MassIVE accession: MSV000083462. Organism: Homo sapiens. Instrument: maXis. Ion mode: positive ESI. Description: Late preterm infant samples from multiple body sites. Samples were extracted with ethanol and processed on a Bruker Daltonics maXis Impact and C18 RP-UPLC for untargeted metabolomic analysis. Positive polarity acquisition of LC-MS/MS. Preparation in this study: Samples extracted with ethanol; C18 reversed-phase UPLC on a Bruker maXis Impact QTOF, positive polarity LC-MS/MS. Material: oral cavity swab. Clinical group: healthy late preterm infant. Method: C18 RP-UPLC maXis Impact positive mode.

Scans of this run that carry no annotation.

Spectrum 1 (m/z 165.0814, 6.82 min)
strong (>30%): 95.0496 105.0355
medium (5-30%): 77.0396 106.0387

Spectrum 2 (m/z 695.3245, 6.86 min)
strong (>30%): 365.1360 693.4738
medium (5-30%): 89.0598 133.0877 144.0782 163.0765 177.1139 247.2070 353.1768 677.3116

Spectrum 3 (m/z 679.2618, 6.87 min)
strong (>30%): 337.1100 365.1427
medium (5-30%): 338.1134 366.1454
weak (<5%): 133.0876

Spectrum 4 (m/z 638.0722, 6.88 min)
strong (>30%): 133.0887 337.2109 355.2218
medium (5-30%): 89.0616 144.0802 177.1168 247.2104 319.2003 338.2156 356.2253

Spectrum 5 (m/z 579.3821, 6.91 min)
strong (>30%): 89.0636 121.0693 133.0911 144.0829 177.1184 247.2146 451.2462
medium (5-30%): 291.2436 407.2180 495.2747

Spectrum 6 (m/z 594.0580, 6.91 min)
strong (>30%): 89.0633 121.0696 133.0912 177.1191 247.2140 451.2459
medium (5-30%): 144.0811 291.2428 407.2155 495.2710

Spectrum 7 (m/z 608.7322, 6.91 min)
strong (>30%): 605.4447 606.4492
medium (5-30%): 89.0637 121.0693 133.0909 144.0838 177.1197 247.2156 407.2194 451.2456

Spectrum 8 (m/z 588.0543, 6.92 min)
strong (>30%): 89.0632 121.0693 133.0907 177.1188 247.2144 291.2420 407.2173 451.2484
medium (5-30%): 165.0985 495.2745

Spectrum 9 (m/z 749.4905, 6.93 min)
strong (>30%): 749.4806
medium (5-30%): 89.0638 133.0918 177.1199 247.2158 291.2443 746.4716 746.9782
weak (<5%): 121.0698 747.4803

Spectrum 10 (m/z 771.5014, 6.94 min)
strong (>30%): 771.4940
medium (5-30%): 89.0640 133.0917 144.0834 177.1198 247.2160 291.2440 768.4850 768.9914 769.4991

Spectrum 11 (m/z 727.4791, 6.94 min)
strong (>30%): 89.0637 133.0916 177.1199 247.2160 291.2441 724.4553 724.9590
medium (5-30%): 121.0703 144.0834 725.4659

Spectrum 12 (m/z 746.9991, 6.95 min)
strong (>30%): 89.0638 133.0915 177.1198 247.2157 291.2444
medium (5-30%): 121.0702 144.0836 165.0984 166.0981 451.2486

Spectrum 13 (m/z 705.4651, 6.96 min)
strong (>30%): 705.4564
medium (5-30%): 89.0644 133.0923 177.1209 247.2177 291.2450 702.4469 702.9507
weak (<5%): 121.0706 703.4500

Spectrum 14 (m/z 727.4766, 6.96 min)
strong (>30%): 727.4706
medium (5-30%): 89.0645 133.0926 177.1208 247.2173 291.2458 724.4611 724.9642
weak (<5%): 144.0846 725.4676

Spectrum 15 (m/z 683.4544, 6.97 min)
strong (>30%): 89.0643 121.0708 133.0924 177.1208 247.2175 291.2459 680.4323 680.9343 681.4386
medium (5-30%): 144.0842

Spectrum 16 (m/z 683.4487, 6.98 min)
strong (>30%): 683.4426
medium (5-30%): 89.0644 133.0926 247.2178 680.4330 680.9363
weak (<5%): 121.0710 177.1207 291.2463 681.4382

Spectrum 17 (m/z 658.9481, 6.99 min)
strong (>30%): 89.0642 121.0704 133.0924 177.1212 247.2174 291.2458
medium (5-30%): 144.0842 166.0994 407.2242 451.2523

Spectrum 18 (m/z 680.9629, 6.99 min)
strong (>30%): 89.0642 121.0709 133.0923 144.0842 177.1206 247.2177 291.2467 337.1212 365.1541
medium (5-30%): 166.0990

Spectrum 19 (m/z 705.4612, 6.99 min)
strong (>30%): 705.4568
medium (5-30%): 89.0643 133.0925 177.1213 247.2177 291.2460 365.1537 702.4471 702.9508
weak (<5%): 703.4520

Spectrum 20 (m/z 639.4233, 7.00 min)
strong (>30%): 639.4142
medium (5-30%): 89.0645 133.0926 247.2177 636.4056 636.9064
weak (<5%): 121.0710 177.1215 291.2460 637.4100

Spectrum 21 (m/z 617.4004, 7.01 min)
strong (>30%): 617.3970
medium (5-30%): 89.0639 133.0916 247.2170 614.3893 614.8898
weak (<5%): 121.0697 177.1204 540.0295 615.3901

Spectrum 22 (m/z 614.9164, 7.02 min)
strong (>30%): 133.0918 247.2171 319.2375
medium (5-30%): 89.0638 121.0700 144.0828 177.1198 291.2438 320.2417 451.2491

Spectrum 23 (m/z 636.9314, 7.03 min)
strong (>30%): 89.0643 121.0694 133.0916 177.1203 247.2164 337.1193 338.1229 633.4434
medium (5-30%): 144.0835 291.2439

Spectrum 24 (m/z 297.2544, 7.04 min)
strong (>30%): 95.0898 169.1291
medium (5-30%): 81.0738 93.0730 107.0899 109.1056 121.1062 135.1230 155.1496 170.1327

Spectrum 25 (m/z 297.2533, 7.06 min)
strong (>30%): 81.0734 95.0893 109.1059 155.1484 169.1288 169.1654 183.1445
medium (5-30%): 121.1050 135.1223 251.2461

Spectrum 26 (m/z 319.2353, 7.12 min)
strong (>30%): 319.2337
medium (5-30%): 105.0750 106.0408 109.1062 119.0904 121.1049 135.1229 145.1073 149.0654 150.0672

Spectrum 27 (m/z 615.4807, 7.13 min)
strong (>30%): 319.2355
medium (5-30%): 320.2389

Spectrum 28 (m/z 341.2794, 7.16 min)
strong (>30%): 105.0375 163.0813 341.2784
medium (5-30%): 106.0411 164.0854
weak (<5%): 339.2463

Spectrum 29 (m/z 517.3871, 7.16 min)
strong (>30%): 517.3896
medium (5-30%): 89.0635 133.0907
weak (<5%): 144.0833 177.1185 227.1346 245.1494 449.1809 515.3300 515.3812

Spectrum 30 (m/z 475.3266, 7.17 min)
strong (>30%): 473.3629 475.3254
medium (5-30%): 133.0914 472.3183 472.8192
weak (<5%): 89.0643

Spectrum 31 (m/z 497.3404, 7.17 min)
strong (>30%): 497.3395
medium (5-30%): 89.0644 133.0912 177.1194 494.3319 494.8333 495.3307
weak (<5%): 241.2269 433.2100 495.8317

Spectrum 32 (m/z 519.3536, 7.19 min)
strong (>30%): 517.3914 519.3536
medium (5-30%): 89.0632 133.0914 516.3442 516.8483
weak (<5%): 177.1194 517.8511

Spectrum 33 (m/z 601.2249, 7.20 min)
strong (>30%): 601.2253
medium (5-30%): 233.0868 381.1075 382.1117
weak (<5%): 89.0628 133.0904 177.1186 234.0907 479.1828 599.3775

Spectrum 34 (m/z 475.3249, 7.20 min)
strong (>30%): 472.3165 473.3617 475.3234
medium (5-30%): 89.0639 133.0894 472.8146 473.3224
weak (<5%): 177.1191 251.0880 277.1044

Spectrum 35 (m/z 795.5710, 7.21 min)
strong (>30%): 795.5717
weak (<5%): 133.0907 177.1197 793.4918 793.5563

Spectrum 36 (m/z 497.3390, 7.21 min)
strong (>30%): 497.3376
medium (5-30%): 89.0635 133.0910 177.1183 494.3273 494.8313 495.3310
weak (<5%): 241.2255 277.1055 333.1993

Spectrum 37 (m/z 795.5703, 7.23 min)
strong (>30%): 795.5700
weak (<5%): 89.0633 133.0902 792.6201 793.5546

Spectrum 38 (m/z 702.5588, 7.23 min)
strong (>30%): 89.0628 133.0906 177.1184 685.5308 702.5599
medium (5-30%): 85.1049 221.1449 315.3009 503.3221 686.5361

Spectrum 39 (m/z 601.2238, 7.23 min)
strong (>30%): 601.2244
medium (5-30%): 233.0862 381.1075 479.1833
weak (<5%): 89.0629 133.0903 177.1182 234.0910 382.1130 480.1865

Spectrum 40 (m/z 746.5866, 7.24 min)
strong (>30%): 89.0631 133.0904 177.1178 746.5884
medium (5-30%): 85.1044 113.1368 221.1463 315.3009 729.5604 730.5635

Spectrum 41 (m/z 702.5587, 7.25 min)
strong (>30%): 89.0632 133.0904 177.1184 702.5578
medium (5-30%): 85.1046 113.1365 134.0940 221.1460 315.3000 685.5305

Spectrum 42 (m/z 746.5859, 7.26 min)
strong (>30%): 89.0629 133.0905 177.1184 746.5877
medium (5-30%): 85.1043 117.0946 221.1467 271.2729 729.5595 730.5634

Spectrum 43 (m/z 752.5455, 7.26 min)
strong (>30%): 751.5424 752.5461

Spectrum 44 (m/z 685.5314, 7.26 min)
strong (>30%): 89.0630 133.0905 177.1185
medium (5-30%): 85.1044 87.0471 117.0937 134.0936 221.1452 355.2957 683.4541

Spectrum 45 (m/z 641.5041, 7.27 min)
strong (>30%): 89.0633 133.0906 177.1175
medium (5-30%): 71.0889 85.1043 134.0939 221.1474 459.2942 639.4263
weak (<5%): 175.1039

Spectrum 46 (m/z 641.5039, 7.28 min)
strong (>30%): 89.0631 133.0904 177.1182
medium (5-30%): 71.0889 85.1050 87.0464 113.1368 117.0954 607.3737 639.4362

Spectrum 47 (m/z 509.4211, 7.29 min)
strong (>30%): 89.0632 133.0904 177.1180 507.3458
medium (5-30%): 71.0885 85.1051 90.0659 111.1204 333.1980 340.2323

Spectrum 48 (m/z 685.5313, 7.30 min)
strong (>30%): 89.0628 133.0902 177.1184
medium (5-30%): 85.1040 99.1195 113.1366 117.0948 127.1521 134.0937 221.1461

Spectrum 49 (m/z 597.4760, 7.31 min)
strong (>30%): 89.0631 133.0901 177.1183
medium (5-30%): 71.0897 85.1045 99.1201 107.0725 134.0937 221.1481 595.3989

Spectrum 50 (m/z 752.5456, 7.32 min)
strong (>30%): 751.5420 752.5452

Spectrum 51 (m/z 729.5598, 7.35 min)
strong (>30%): 89.0631 133.0908 177.1182
medium (5-30%): 71.0884 85.1052 183.2177 221.1438 227.1338 459.3119 695.4252

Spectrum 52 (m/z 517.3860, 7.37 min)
strong (>30%): 517.3884
weak (<5%): 89.0624 133.0899 177.1183 251.0896 494.3254

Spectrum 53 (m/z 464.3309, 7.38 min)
strong (>30%): 89.0630 133.0903
medium (5-30%): 71.0895 85.1043 113.1365 177.1180 252.1764 283.1838 333.2012 415.2892

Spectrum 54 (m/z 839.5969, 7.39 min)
strong (>30%): 839.5974
weak (<5%): 89.0630 133.0901 177.1181 835.6469 836.6448

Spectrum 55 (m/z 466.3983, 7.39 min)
strong (>30%): 89.0629 133.0905 177.1189
medium (5-30%): 71.0886 85.1049 239.1570 283.1859 318.2143 333.1968 431.2597

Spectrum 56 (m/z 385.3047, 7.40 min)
strong (>30%): 385.3054
medium (5-30%): 207.0613 251.0889 277.1028
weak (<5%): 161.0692 163.0334 205.0978 233.0766 362.2438 362.7452

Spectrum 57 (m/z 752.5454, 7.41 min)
strong (>30%): 751.5421 752.5457

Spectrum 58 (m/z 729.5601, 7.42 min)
strong (>30%): 89.0632 133.0903 177.1186
medium (5-30%): 85.1046 117.0949 134.0946 183.2165 221.1451 271.2699 695.4246

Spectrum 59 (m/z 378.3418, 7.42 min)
strong (>30%): 89.0630 133.0899 195.1304
medium (5-30%): 71.0900 85.1037 107.0713 151.1014 230.1556 277.1056 355.2293

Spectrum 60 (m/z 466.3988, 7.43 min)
strong (>30%): 85.1045 89.0630 133.0904 177.1183
medium (5-30%): 71.0891 134.0927 239.1552 283.1831 284.1902 431.2560

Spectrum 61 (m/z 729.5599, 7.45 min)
strong (>30%): 89.0635 133.0904 177.1179
medium (5-30%): 85.1053 117.0947 131.0752 134.0922 183.2166 221.1461 695.4247

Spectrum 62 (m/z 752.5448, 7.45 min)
strong (>30%): 751.5423 752.5460

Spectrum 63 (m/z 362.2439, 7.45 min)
strong (>30%): 362.2436
medium (5-30%): 89.0259 161.0702 183.0838 207.0614 233.0770 251.0883 277.1057 321.1328 340.2297

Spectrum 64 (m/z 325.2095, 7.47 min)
strong (>30%): 325.2093
medium (5-30%): 179.0076 249.0494 269.1444
weak (<5%): 95.0895 205.0248 221.0745 223.0339 251.0871 293.0811

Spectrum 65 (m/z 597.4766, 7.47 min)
strong (>30%): 89.0630 133.0905 177.1184
medium (5-30%): 71.0893 85.1048 113.1358 117.0952 134.0944 183.2178 384.2577

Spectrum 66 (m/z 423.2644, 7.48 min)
strong (>30%): 153.0001 162.9849 180.9960
medium (5-30%): 134.9889 199.0070 237.0605
weak (<5%): 181.9990

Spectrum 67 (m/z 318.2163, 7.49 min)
strong (>30%): 207.0613 251.0885 277.1053 318.2164
medium (5-30%): 105.0373 149.0643 150.0692 161.0704 233.0773 296.2037

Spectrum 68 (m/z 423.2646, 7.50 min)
strong (>30%): 153.0001 162.9848 180.9959
medium (5-30%): 134.9888 199.0072
weak (<5%): 181.9994 237.0603

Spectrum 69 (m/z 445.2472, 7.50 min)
strong (>30%): 443.3490
medium (5-30%): 445.2476
weak (<5%): 389.1828

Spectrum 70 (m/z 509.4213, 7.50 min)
strong (>30%): 89.0633 133.0907 177.1182 296.2029
medium (5-30%): 71.0895 85.1046 274.1885 296.7043 327.2112 507.3222

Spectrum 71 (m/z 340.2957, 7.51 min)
strong (>30%): 105.0368 163.0804 280.2723 298.2849
medium (5-30%): 142.1656 154.1278 207.0586 251.0873 299.2866 340.2974

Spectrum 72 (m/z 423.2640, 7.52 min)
strong (>30%): 152.9997 162.9845 180.9955
medium (5-30%): 134.9885 199.0065
weak (<5%): 89.0632 181.9987

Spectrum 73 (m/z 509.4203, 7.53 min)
strong (>30%): 89.0631 133.0900 177.1174
medium (5-30%): 71.0886 85.1044 183.2166 274.1893 296.2013 475.2858 507.3233

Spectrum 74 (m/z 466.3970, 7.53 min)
strong (>30%): 89.0630 133.0900
medium (5-30%): 71.0878 85.1041 134.0933 177.1173 183.2182 195.1288 283.1841 431.2569

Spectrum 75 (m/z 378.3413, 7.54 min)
strong (>30%): 89.0632 133.0906 195.1284
medium (5-30%): 71.0892 85.1050 90.0665 134.0928 145.1056 151.1014 177.1194

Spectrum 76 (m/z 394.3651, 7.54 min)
strong (>30%): 89.0635 133.0900 195.1287
medium (5-30%): 71.0886 85.1045 107.0744 151.1016 177.1190 230.1620 377.3427

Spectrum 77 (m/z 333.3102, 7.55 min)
strong (>30%): 85.1046 89.0630 149.0643
medium (5-30%): 71.0882 105.0370 107.0754 133.0884 151.1011 197.0216 240.2768

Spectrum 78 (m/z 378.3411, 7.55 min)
strong (>30%): 89.0628 133.0896
medium (5-30%): 71.0881 85.1037 90.0660 107.0754 134.0957 151.1007 177.1187 195.1283

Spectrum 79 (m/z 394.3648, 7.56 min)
strong (>30%): 85.1047 89.0628 133.0896 151.1015 195.1288
medium (5-30%): 71.0896 145.1062 177.1181 230.1606 377.3397

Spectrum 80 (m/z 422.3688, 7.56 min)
strong (>30%): 89.0629 133.0901 152.9991 162.9847 180.9953
medium (5-30%): 85.1041 134.9893 177.1178 199.0056 239.1555

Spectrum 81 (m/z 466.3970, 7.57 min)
strong (>30%): 89.0630 133.0902
medium (5-30%): 71.0884 85.1050 127.1531 177.1173 183.2174 239.1591 283.1849 431.2602

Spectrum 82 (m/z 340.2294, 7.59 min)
strong (>30%): 105.0354 163.0803 251.0873 277.1059 340.2289
medium (5-30%): 205.0967 207.0597 227.1096 233.0757 318.2162

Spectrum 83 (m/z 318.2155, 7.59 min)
strong (>30%): 207.0607 251.0872 277.1049 318.2155
medium (5-30%): 149.0641 150.0678 161.0703 163.0333 183.0829 233.0772

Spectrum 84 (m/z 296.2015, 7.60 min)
strong (>30%): 161.0699 163.0325 181.0432 183.0846 207.0607 233.0769 251.0872 277.1038 296.2014
medium (5-30%): 205.0972

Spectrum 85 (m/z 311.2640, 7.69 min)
strong (>30%): 105.0361 149.0643 311.2650
medium (5-30%): 95.0885
weak (<5%): 95.0530 293.2568

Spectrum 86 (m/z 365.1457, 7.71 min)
strong (>30%): 365.1457
medium (5-30%): 215.0282 243.1085
weak (<5%): 105.0367 251.0881 337.1792

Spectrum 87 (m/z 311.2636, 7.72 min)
strong (>30%): 105.0358 149.0633
medium (5-30%): 83.0885 93.0733 95.0886 97.0674 125.1005 293.2529 303.1920 311.2627

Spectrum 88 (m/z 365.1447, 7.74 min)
strong (>30%): 365.1445
medium (5-30%): 237.1079 243.1065
weak (<5%): 185.0147 201.1487

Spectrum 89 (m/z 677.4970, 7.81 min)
strong (>30%): 677.4972
medium (5-30%): 337.1139 365.1458
weak (<5%): 338.1155 366.1492

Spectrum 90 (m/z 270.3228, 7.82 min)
strong (>30%): 270.3232
medium (5-30%): 71.0883 85.1023
weak (<5%): 105.0732 268.2720

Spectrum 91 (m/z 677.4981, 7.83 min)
strong (>30%): 365.1454 677.4979
medium (5-30%): 337.1143 366.1488
weak (<5%): 338.1161

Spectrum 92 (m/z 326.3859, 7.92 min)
strong (>30%): 326.3869
medium (5-30%): 186.2264
weak (<5%): 184.2106 187.2311 251.0856

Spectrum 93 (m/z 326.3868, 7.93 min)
strong (>30%): 326.3858
medium (5-30%): 186.2268
weak (<5%): 95.0891 107.0877 109.1016 184.2119 187.2287

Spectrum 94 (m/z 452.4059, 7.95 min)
strong (>30%): 89.0632 95.0885 107.0870 121.1054 133.0901 177.1183 187.1561 245.2308 269.2369 325.3014

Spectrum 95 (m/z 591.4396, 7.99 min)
strong (>30%): 411.3723 412.3752 589.4420
weak (<5%): 413.3789 429.3823

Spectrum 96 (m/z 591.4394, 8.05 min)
strong (>30%): 589.4418
medium (5-30%): 411.3716

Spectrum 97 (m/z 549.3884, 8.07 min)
strong (>30%): 546.4185 549.3881
medium (5-30%): 337.1117 547.3730 547.4190
weak (<5%): 545.4142

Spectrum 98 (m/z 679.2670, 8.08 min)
strong (>30%): 337.1120 365.1442
medium (5-30%): 338.1151 366.1469 677.4957

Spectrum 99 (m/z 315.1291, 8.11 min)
strong (>30%): 105.0357 149.0633
medium (5-30%): 150.0676

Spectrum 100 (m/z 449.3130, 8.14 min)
strong (>30%): 449.3121
medium (5-30%): 89.0619 109.1055 171.1393 173.1368 239.1581 447.3209
